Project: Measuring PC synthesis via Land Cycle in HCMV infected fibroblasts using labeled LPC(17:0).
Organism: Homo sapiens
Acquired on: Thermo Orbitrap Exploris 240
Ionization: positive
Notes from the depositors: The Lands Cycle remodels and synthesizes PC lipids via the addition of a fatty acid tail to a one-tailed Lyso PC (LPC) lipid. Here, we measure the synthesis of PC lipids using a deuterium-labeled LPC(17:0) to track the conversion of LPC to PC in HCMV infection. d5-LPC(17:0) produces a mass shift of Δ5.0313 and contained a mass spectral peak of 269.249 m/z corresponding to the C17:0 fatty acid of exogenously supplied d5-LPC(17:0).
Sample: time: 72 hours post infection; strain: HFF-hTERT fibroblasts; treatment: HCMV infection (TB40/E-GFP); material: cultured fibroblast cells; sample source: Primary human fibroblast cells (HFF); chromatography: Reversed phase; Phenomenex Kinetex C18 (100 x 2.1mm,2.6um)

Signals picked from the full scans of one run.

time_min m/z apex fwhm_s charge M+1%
8.25 652.6714 1.2e6 5 1 61
8.25 699.6655 3.2e5 10 1 67
8.25 613.1822 1.2e5 7 - -
8.25 526.3163 1.2e5 3 - -
8.25 718.6334 1.2e5 3 - -
8.26 575.5032 7.8e5 9 - -
8.26 624.2359 6.6e5 5 1 43
8.26 824.6708 3.7e5 6 - -
8.26 620.5269 3.6e5 10 - -
8.26 612.5487 3.2e5 8 - -
8.26 857.6792 2.9e5 14 - -
8.26 680.6188 2.7e5 6 - -
8.26 812.5432 1.8e5 5 - -
8.26 737.5855 1.4e5 17 - -
8.26 877.6400 1.3e5 4 - -
8.26 842.5635 1.1e5 3 - -
8.27 809.6491 8.0e5 7 1 52
8.27 820.5828 5.4e5 5 1 58
8.27 825.6183 4.4e5 12 - -
8.27 616.4632 1.0e5 9 - -
8.28 876.6705 2.7e5 4 1 60
8.28 630.6185 2.6e5 5 1 51
8.28 848.6391 2.3e5 4 1 53
8.29 792.6718 1.1e6 4 1 49
8.29 1160.7998 5.6e5 4 1 80
8.29 897.7854 2.7e5 4 1 63
8.29 852.5882 2.0e5 7 1 52
8.29 984.7324 1.9e5 4 - -
8.29 520.4360 1.6e5 39 - -
8.30 786.6366 1.2e6 9 1 46
8.30 900.5880 9.8e5 4 1 41
8.30 803.6867 8.8e5 8 1 26
8.30 823.6660 7.6e5 7 - -
8.30 1138.8186 7.0e5 5 1 63
8.30 824.6144 6.7e5 12 - -
8.30 610.5759 4.6e5 4 1 42
8.30 962.7516 2.4e5 4 1 57
8.30 922.5695 2.3e5 4 1 70
8.30 862.6301 2.0e5 7 - -
8.30 894.6309 1.6e5 6 1 86
8.30 854.6890 1.5e5 3 - -
8.30 971.6415 1.5e5 7 - -
8.30 546.3589 1.1e5 6 - -
8.30 955.8099 9.2e4 3 - -
8.31 613.5960 8.0e5 12 - -
8.31 897.6347 3.0e5 8 1 57
8.31 839.6802 2.7e5 4 - -
8.31 648.6294 2.5e5 6 - -
8.31 836.1689 2.0e5 6 - -
8.31 564.5715 1.6e5 3 - -
8.31 1155.8445 1.5e5 3 - -
8.31 900.6494 1.4e5 4 - -
8.31 330.3053 1.3e5 9 - -
8.31 700.2537 1.2e5 18 - -
8.31 550.3524 1.2e5 20 - -
8.32 603.5719 1.3e6 5 1 36
8.32 790.5715 7.9e5 5 1 59
8.32 778.5735 5.4e5 6 1 41
8.32 845.6792 4.4e5 12 - -
8.32 767.5594 2.2e5 7 - -
8.32 581.5135 2.1e5 4 - -
8.32 726.6381 2.1e5 5 - -
8.32 920.6441 1.5e5 9 - -
8.32 588.5108 1.4e5 35 - -
8.32 508.3398 1.1e5 4 - -
8.33 687.6661 1.0e6 5 1 50
8.33 608.5274 6.7e5 6 1 46
8.33 903.6537 5.8e5 9 1 54
8.33 668.6186 4.8e5 6 1 58
8.33 640.5872 3.3e5 4 1 50
8.33 1024.6845 2.1e5 8 1 100
8.33 683.7022 2.0e5 3 - -
8.33 673.6506 1.6e5 3 - -
8.33 740.6570 1.3e5 3 - -
8.33 426.3192 1.3e5 7 - -
8.33 560.4792 1.2e5 7 - -
8.33 1010.7474 1.1e5 2 - -
8.33 855.5899 9.8e4 5 - -
8.35 582.5819 1.2e6 5 1 43
8.35 799.6401 7.8e5 15 - -
8.35 568.5348 4.7e5 6 1 44
8.35 824.6525 4.4e5 9 1 43
8.35 898.5704 3.6e5 6 1 56
8.35 502.3525 2.8e5 7 - -
8.35 851.6378 2.5e5 7 - -
8.35 850.6290 2.3e5 7 - -
8.35 660.5560 1.8e5 6 1 61
8.35 988.7658 1.4e5 4 - -
8.35 592.4631 1.3e5 42 - -
8.35 1164.8337 1.3e5 4 - -
8.35 744.6505 1.1e5 4 - -
8.35 586.4522 1.1e5 6 - -
8.35 477.9431 1.1e5 9 - -
8.35 785.5893 1.1e5 12 - -
8.36 770.6048 1.1e6 6 1 49
8.36 830.6529 7.1e5 11 - -
8.36 1150.8188 5.7e5 4 1 76
8.36 502.2928 4.1e5 7 1 33
8.36 720.6507 4.0e5 7 1 44
8.36 1172.7998 3.9e5 4 1 72
